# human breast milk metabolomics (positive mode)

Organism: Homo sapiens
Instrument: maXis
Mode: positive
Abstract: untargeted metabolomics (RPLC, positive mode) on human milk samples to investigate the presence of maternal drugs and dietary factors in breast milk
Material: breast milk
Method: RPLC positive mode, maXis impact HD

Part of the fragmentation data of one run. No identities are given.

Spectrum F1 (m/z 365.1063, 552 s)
strong (>30%): 365.106
medium (5-30%): 81.078 95.087 135.114 149.025 184.886 202.169 221.189 299.110 305.081 307.181 320.229 327.189 347.349

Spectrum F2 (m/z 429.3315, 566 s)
strong (>30%): 429.331
medium (5-30%): 90.973 95.085 107.012 119.084 161.974 184.891 187.115 213.833 281.916 365.123 427.305 427.352 427.395

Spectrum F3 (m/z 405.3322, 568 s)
strong (>30%): 124.998 184.073 264.267
medium (5-30%): 84.082 86.107 151.110 179.107 182.096 265.276 277.107 277.218 403.226 403.358 405.337

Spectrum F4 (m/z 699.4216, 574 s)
strong (>30%): 184.074 337.271
medium (5-30%): 46.073 123.120 124.084 146.091 161.120 168.056 266.289 337.348 365.104 563.365 696.416 699.420

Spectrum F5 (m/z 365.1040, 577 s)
strong (>30%): 365.103
medium (5-30%): 91.035 97.047 98.986 137.059 150.029 154.063 184.073 184.887 185.045 220.999 227.176 249.135 253.117

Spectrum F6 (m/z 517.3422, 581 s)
strong (>30%): 251.048 307.107 363.172
medium (5-30%): 161.878 162.937 183.075 251.122 252.048 297.170 308.111 363.217 364.175 419.235 421.227

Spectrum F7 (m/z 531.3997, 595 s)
strong (>30%): 365.101
medium (5-30%): 88.991 121.064 158.967 172.095 242.119 254.101 363.108 366.107 486.351 528.337 529.359 529.449 531.400

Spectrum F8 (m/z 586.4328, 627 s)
strong (>30%): 418.247 474.308 475.311 530.370
medium (5-30%): 362.184 419.249 476.315 531.374 532.381 586.431
weak (<5%): 282.154 306.122

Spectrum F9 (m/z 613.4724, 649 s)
strong (>30%): 331.220 613.474
medium (5-30%): 95.084 109.067 149.044 239.092 255.114 279.227 281.238 291.262 333.229 358.063 574.479 611.382

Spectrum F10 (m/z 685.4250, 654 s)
strong (>30%): 685.425
medium (5-30%): 683.508
weak (<5%): 166.122 176.133 177.119 186.119 291.205 389.243 475.287 496.257 497.269 503.309 553.325 665.448

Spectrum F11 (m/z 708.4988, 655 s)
strong (>30%): 495.259 551.321 552.324 607.382 608.384 663.444 664.446
medium (5-30%): 383.137 439.197 496.262 553.329 609.387 665.450
weak (<5%): 440.202

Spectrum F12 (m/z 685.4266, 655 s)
strong (>30%): 685.426
weak (<5%): 496.260 497.265 552.326 553.327 608.383 609.389 665.451 683.516
